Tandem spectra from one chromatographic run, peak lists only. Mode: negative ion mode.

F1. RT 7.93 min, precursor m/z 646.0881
strong (>30%): 134.0478 323.0317 384.9791 629.0364 646.0876
medium (5-30%): 78.9601 96.9673 111.0176 174.9861 272.9557 328.0362 385.9888 578.5514 635.0701

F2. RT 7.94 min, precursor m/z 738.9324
strong (>30%): 392.9128 402.9811 414.8952 526.9377 738.9324
medium (5-30%): 312.9542 323.0292 328.0388 424.9557 426.0049 426.0339 494.8387 494.8606 640.9547

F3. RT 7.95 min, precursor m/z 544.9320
strong (>30%): 300.8684 323.0294 424.9734
medium (5-30%): 78.9601 96.9715 111.0221 210.9949 272.0003 312.9420 410.9865 446.9404 447.9956 526.9285 535.0197

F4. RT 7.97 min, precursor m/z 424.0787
strong (>30%): 78.9613 96.9687 312.9493
medium (5-30%): 67.0218 85.0308 87.0077 111.0042 138.9811 211.0009 228.0273 294.9337 323.0293 381.9771 406.9711

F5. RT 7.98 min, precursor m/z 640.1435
strong (>30%): 96.9590 176.9395 402.9840 542.0431 543.0021 553.1006 560.1652 638.1191

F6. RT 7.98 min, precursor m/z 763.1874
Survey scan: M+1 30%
strong (>30%): 640.1368 763.1842
medium (5-30%): 96.9673 161.0431 341.1024 425.1440 443.1340 503.1723 545.1554 545.1882 587.1952
weak (<5%): 78.9601 179.0485 383.1314

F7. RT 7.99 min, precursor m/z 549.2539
strong (>30%): 78.9626 224.9865 323.0170 323.0397 384.9740 402.9816 403.0042 429.2190 549.2515
medium (5-30%): 96.9674 245.3071 289.0276 290.9730 329.1548

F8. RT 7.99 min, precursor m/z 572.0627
strong (>30%): 193.0391 346.0565 396.1172 402.9901
medium (5-30%): 158.9230 175.0309 290.9730 295.0547 295.0836 300.0428 304.9771 312.9446 403.9949 408.0039

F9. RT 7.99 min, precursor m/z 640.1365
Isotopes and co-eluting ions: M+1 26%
strong (>30%): 640.1411
weak (<5%): 184.9782 289.0491 290.9586 305.0139 306.0676 306.0823 316.0245 402.9760 402.9985 524.9018 553.0748 553.1013 572.0777

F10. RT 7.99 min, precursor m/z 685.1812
strong (>30%): 272.0815 306.0823 338.0499 380.1124 402.9844 565.1320 652.0344 685.1749
medium (5-30%): 304.0551 304.0723 346.1219 360.9694 378.0988 424.9735

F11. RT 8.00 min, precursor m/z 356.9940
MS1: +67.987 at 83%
strong (>30%): 78.9577 96.9689
medium (5-30%): 168.9866 199.0018 259.0217
weak (<5%): 59.0126 80.9617 101.0216 128.0358 134.0252 138.9813 171.0735 184.9897 241.0126

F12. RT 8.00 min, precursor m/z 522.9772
strong (>30%): 323.0272 402.9958 424.9708
medium (5-30%): 78.9577 96.9689 111.0192 128.0406 158.9195 176.9304 176.9416 305.0238 312.9472 384.9714 406.9546

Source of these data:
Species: Homo sapiens
MS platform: ABI Sciex 6600 TripleTOF
Strain: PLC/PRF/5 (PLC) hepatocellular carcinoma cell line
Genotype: circLARP2 knockout
Material: Cultured cells
Sample: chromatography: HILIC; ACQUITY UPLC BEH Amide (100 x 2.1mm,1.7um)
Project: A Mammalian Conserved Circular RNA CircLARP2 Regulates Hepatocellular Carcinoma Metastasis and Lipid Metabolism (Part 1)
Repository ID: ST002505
